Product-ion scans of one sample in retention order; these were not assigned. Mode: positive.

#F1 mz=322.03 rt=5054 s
251.034:79 295.024:97 304.024:1000 322.035:122

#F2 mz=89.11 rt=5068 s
53.906:57 61.011:50 64.910:66 72.081:1000 77.999:110 82.996:134

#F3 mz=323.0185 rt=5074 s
120.024:11 251.034:104 295.024:140 304.024:550 305.028:107 323.019:1000

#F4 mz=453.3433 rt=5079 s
209.165:382 210.149:71 210.168:55 226.191:108 326.280:27 336.228:248 337.232:72 343.307:26 417.323:51 418.326:23 435.333:1000 436.337:949 453.344:126

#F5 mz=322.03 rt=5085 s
251.034:94 295.024:113 304.024:1000 322.035:114

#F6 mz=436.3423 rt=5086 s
120.024:100 164.183:21 169.934:26 209.165:149 210.149:122 210.168:111 211.152:44 226.191:333 227.195:250 251.898:21 303.069:25 324.913:50 336.228:426 337.232:1000 375.837:36 391.284:107 394.421:21 412.302:26 417.320:60 418.326:368 436.337:45

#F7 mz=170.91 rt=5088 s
56.009:167 65.077:146 84.114:154 89.071:180 97.854:162 109.855:150 110.925:163 113.850:152 120.024:1000 128.031:164 138.063:154 149.035:163 152.904:277 168.081:143

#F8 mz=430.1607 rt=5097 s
120.024:142 208.954:187 233.805:38 268.855:41 294.007:39 299.840:41 309.848:39 318.922:405 319.830:37 319.924:73 320.919:785 327.794:39 331.258:41 331.797:50 362.947:41 368.077:87 381.216:38 384.765:62 385.103:1000 412.045:48 413.078:214 419.940:43

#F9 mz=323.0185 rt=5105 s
223.039:12 251.034:116 295.024:163 304.024:496 305.028:121 323.019:1000

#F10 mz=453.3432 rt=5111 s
209.165:389 210.149:75 210.168:61 226.191:113 227.195:24 228.160:20 326.280:27 336.228:233 337.232:67 343.307:26 417.322:55 418.326:23 435.333:1000 436.337:970 453.344:129

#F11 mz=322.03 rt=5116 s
251.034:90 295.024:130 303.040:22 304.024:1000 322.035:113

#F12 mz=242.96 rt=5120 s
120.024:50 169.027:76 181.930:277 187.038:108 193.138:68 196.954:1000 197.033:37 197.058:106 197.900:28 197.961:215 198.969:117 214.964:123 215.082:64 215.912:26 215.972:24 224.993:201 225.065:111 225.977:235 226.143:37 227.935:268 238.973:75 240.987:29

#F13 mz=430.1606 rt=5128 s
120.024:104 135.142:38 141.016:41 150.052:43 175.033:40 208.954:135 210.950:65 233.924:36 238.941:44 252.185:41 267.865:39 270.166:46 276.933:41 301.947:42 318.922:384 319.926:90 320.919:570 342.017:46 368.077:51 385.103:1000 407.688:35 413.077:243

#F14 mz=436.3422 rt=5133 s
120.024:59 209.165:151 210.149:148 210.168:110 211.152:60 226.191:289 227.195:316 228.159:45 264.907:27 273.139:28 310.257:46 322.917:83 324.912:54 335.246:35 336.228:526 337.232:1000 337.972:47 338.886:32 391.284:90 417.322:89 417.914:36 418.326:426

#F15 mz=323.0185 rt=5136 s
251.034:114 295.024:137 304.024:577 305.028:129 323.019:1000

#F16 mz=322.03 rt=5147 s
251.034:106 295.024:161 303.040:21 304.024:1000 305.028:25 322.035:117

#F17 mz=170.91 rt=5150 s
58.911:269 62.975:192 64.077:216 68.996:199 78.971:240 90.022:211 109.095:233 120.024:1000 136.006:291 152.903:567

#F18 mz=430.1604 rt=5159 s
105.953:35 107.047:34 120.024:164 121.083:41 121.091:37 121.142:41 166.864:43 208.954:185 209.004:39 210.951:51 244.287:41 279.029:47 318.922:459 319.925:118 320.919:802 331.796:72 342.018:124 352.380:43 353.804:43 385.103:1000 413.077:283 425.523:36

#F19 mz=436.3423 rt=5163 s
120.024:85 198.030:25 209.165:188 210.149:115 210.168:85 211.152:90 226.191:378 227.195:209 322.916:22 324.914:42 326.281:22 335.244:27 336.228:577 337.232:1000 375.837:46 382.698:21 389.852:26 391.284:48 417.322:132 417.790:22 418.326:433 436.337:66

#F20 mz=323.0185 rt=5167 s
223.039:10 251.034:115 295.024:156 304.024:474 305.028:118 323.019:1000

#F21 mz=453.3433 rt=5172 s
209.165:284 210.149:54 210.168:47 226.191:88 336.228:181 337.232:64 417.323:45 418.326:22 435.333:773 436.336:1000 453.344:90

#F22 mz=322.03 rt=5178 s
251.034:125 295.024:151 303.040:21 304.024:1000 305.027:29 322.035:111

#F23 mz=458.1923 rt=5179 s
119.023:70 120.023:91 125.110:61 168.152:65 172.938:59 188.115:58 262.278:55 274.214:61 283.272:53 283.278:54 305.961:66 307.079:62 324.875:60 385.103:78 393.041:66 395.125:97 413.134:1000 440.008:174 440.123:129 440.311:143 440.823:102

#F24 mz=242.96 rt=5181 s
120.024:48 169.027:51 181.930:288 187.038:86 193.138:47 196.954:1000 197.032:25 197.058:65 197.901:29 197.961:193 198.969:99 214.964:142 215.082:59 224.993:158 225.064:78 225.977:180 226.144:32 227.936:254 238.972:65

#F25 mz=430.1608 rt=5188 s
117.936:39 133.012:43 142.139:36 201.094:38 208.953:120 210.950:58 219.238:38 266.951:37 270.284:33 297.310:36 318.922:362 320.919:729 331.796:59 342.019:102 349.741:44 368.077:62 385.103:1000 413.077:239

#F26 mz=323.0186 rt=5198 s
223.039:11 251.034:121 295.024:155 304.024:508 305.028:121 323.019:1000

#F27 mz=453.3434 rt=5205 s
209.165:210 210.149:43 210.168:39 226.191:66 336.228:125 337.231:49 417.322:30 435.333:541 436.336:1000 453.343:68

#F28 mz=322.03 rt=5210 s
251.034:126 295.024:159 304.024:1000 305.028:37 322.035:116

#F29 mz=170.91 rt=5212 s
50.044:227 50.984:206 83.098:237 91.924:217 93.062:227 100.120:246 106.124:231 120.024:732 121.132:252 134.851:255 152.903:1000 158.897:346 160.980:273 161.059:235 161.933:261 167.175:258

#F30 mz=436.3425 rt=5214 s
117.995:30 120.024:66 130.829:33 209.165:184 210.149:104 210.168:130 211.152:66 220.255:30 226.191:328 227.195:270 297.813:34 322.918:57 324.913:82 336.228:397 337.232:1000 337.971:34 338.885:35 372.246:32 382.280:32 391.284:207 416.221:34 418.326:487

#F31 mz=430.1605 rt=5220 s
107.006:32 120.024:100 129.099:39 208.953:176 225.862:36 245.000:38 279.031:54 299.816:34 318.922:434 319.926:76 320.919:727 331.796:44 336.221:35 342.017:46 362.927:35 363.413:37 368.077:105 384.766:71 385.103:1000 386.263:47 412.045:44 413.077:201

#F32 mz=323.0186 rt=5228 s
223.039:12 251.034:125 295.024:154 304.024:477 305.027:104 323.019:1000

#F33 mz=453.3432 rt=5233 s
209.165:258 210.149:61 210.168:45 226.191:73 336.228:160 337.232:56 417.322:33 418.325:20 435.333:714 436.337:1000 453.344:88

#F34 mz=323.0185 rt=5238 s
120.024:5 223.040:7 251.034:83 252.037:25 295.024:115 296.027:40 305.028:38 306.029:21 307.201:6 323.019:1000

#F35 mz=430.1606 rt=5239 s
120.023:21 208.953:52 210.950:26 318.922:179 320.919:331 386.087:1000 413.077:160

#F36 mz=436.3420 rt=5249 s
116.127:27 133.003:32 209.165:140 210.149:135 210.168:90 211.152:60 226.191:313 227.195:281 296.749:26 300.809:25 310.262:38 322.916:68 324.913:82 335.284:31 336.228:482 337.232:1000 337.974:45 338.884:45 391.285:201 406.119:28 417.322:69 418.326:479

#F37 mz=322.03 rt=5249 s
251.034:110 295.024:132 303.040:23 304.024:1000 322.035:122

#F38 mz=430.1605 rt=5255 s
120.024:104 158.094:40 208.953:177 210.950:66 217.798:38 247.980:38 263.275:42 274.794:35 279.030:51 318.922:500 319.926:82 320.919:917 322.376:36 331.797:104 335.955:36 342.017:71 361.280:38 368.077:67 374.196:35 384.766:50 385.103:1000 413.077:296

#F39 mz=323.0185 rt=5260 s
175.002:10 223.039:9 251.034:107 295.024:145 304.024:458 305.027:88 323.018:1000

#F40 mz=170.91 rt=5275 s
52.063:248 65.078:250 71.922:223 77.100:215 120.023:1000 127.052:244 136.925:254 140.835:238 151.834:219 152.903:825 156.995:245

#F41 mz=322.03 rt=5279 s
251.034:171 295.024:236 303.040:21 304.024:1000 305.028:30 322.035:111

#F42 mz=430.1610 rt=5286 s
107.922:33 115.860:34 120.024:113 171.197:31 208.954:172 210.951:65 221.164:33 277.214:36 279.029:51 317.672:38 318.922:447 319.926:65 320.919:802 331.797:77 342.018:92 360.029:45 368.077:102 370.379:38 385.103:1000 397.929:39 413.077:248 422.139:40

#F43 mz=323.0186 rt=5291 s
251.034:127 295.024:184 304.024:404 305.028:95 323.019:1000

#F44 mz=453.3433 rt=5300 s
209.165:193 210.149:37 210.168:39 226.192:69 336.228:115 337.232:61 417.323:25 418.326:24 435.334:476 436.337:1000 453.344:51

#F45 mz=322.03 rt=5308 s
251.034:134 295.024:181 303.040:26 304.024:1000 305.028:22 322.035:108

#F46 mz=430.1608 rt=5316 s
117.943:45 120.024:81 123.114:48 172.082:48 188.218:41 205.245:46 208.953:252 210.950:115 318.922:616 320.919:1000 331.799:88 342.018:97 352.005:47 368.077:72 369.118:51 385.103:964 412.068:73 413.077:347 421.402:50

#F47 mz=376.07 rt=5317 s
93.912:23 101.074:20 120.023:34 161.819:22 202.872:20 224.912:25 294.787:23 306.337:22 321.051:57 323.019:87 331.071:135 341.029:1000 349.082:757 358.864:137 359.040:697

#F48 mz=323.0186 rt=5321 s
223.039:11 251.034:125 295.024:162 304.024:424 305.028:92 323.019:1000

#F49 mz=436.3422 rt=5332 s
120.024:65 140.005:38 163.954:45 209.165:137 210.148:96 210.168:158 211.152:71 226.191:313 227.195:191 240.304:38 246.751:43 322.916:82 323.921:42 324.914:106 336.228:414 337.232:1000 337.971:48 338.883:54 385.765:49 391.285:228 418.326:497 418.918:51

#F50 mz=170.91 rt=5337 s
81.051:152 95.007:169 120.024:1000 140.841:135 152.903:396 156.069:140 166.201:183

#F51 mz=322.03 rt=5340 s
251.034:155 295.024:198 303.040:22 304.024:1000 322.035:106

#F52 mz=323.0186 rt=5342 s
223.039:6 251.034:86 252.037:24 295.024:121 296.027:25 305.028:32 306.030:19 323.019:1000

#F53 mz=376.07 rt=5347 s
120.024:49 321.050:121 323.019:137 331.071:175 341.029:1000 349.082:941 358.864:212 359.040:667 369.858:22

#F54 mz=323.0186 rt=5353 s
223.039:11 251.034:109 295.024:155 304.024:393 305.028:71 323.019:1000

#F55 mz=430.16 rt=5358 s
109.091:37 120.024:95 158.195:37 195.168:37 208.019:41 208.953:180 210.950:51 244.029:46 279.030:71 298.671:39 318.922:562 319.925:90 320.919:894 331.797:54 342.017:110 344.412:43 358.208:46 368.077:44 369.327:39 385.103:1000 400.032:45 413.076:310

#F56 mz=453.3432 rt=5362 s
209.165:294 210.149:57 210.168:53 226.191:99 227.195:20 326.280:23 336.228:186 337.231:75 417.322:40 418.326:25 435.333:791 436.336:1000 453.343:85

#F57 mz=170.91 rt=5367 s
56.033:305 62.950:284 92.040:349 100.039:356 120.024:858 136.006:363 140.053:350 152.904:1000 154.050:488

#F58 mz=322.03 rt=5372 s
251.034:132 295.024:163 303.040:22 304.024:1000 305.027:20 322.035:107

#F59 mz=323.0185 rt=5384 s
223.039:13 251.034:140 295.024:177 304.024:430 305.028:106 323.019:1000

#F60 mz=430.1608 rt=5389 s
113.022:39 120.024:71 123.079:36 208.176:39 208.953:187 210.951:54 242.904:38 253.031:36 261.084:37 279.027:47 291.319:46 318.922:369 319.926:114 320.920:754 331.797:91 342.018:99 368.077:115 377.234:37 380.446:45 384.766:71 385.103:1000 413.077:243

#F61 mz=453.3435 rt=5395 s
209.165:206 210.149:39 210.168:51 226.191:60 336.228:130 337.232:56 417.322:28 435.333:567 436.336:1000 453.344:78

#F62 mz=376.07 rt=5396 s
120.024:40 321.051:56 323.018:123 331.071:105 341.029:1000 349.082:767 358.863:152 359.040:678

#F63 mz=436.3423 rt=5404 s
120.024:79 158.202:45 209.165:145 210.149:115 210.168:85 210.950:76 211.152:114 218.856:44 226.192:311 227.195:302 238.995:42 322.916:228 323.919:57 324.913:234 336.228:432 337.232:1000 338.883:56 375.836:58 391.284:230 417.788:57 418.326:432 429.509:42

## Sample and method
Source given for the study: environmental samples
MS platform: LTQ Orbitrap Velos Pro
Study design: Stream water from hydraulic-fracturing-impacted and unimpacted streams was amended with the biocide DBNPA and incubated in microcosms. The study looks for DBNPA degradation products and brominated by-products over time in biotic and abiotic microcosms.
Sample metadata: setting: East Elk stream; time: day 14; health: hydraulic fracturing unimpacted; microcosm type: abiotic; treatment: DBNPA biocide; material: stream water
Title: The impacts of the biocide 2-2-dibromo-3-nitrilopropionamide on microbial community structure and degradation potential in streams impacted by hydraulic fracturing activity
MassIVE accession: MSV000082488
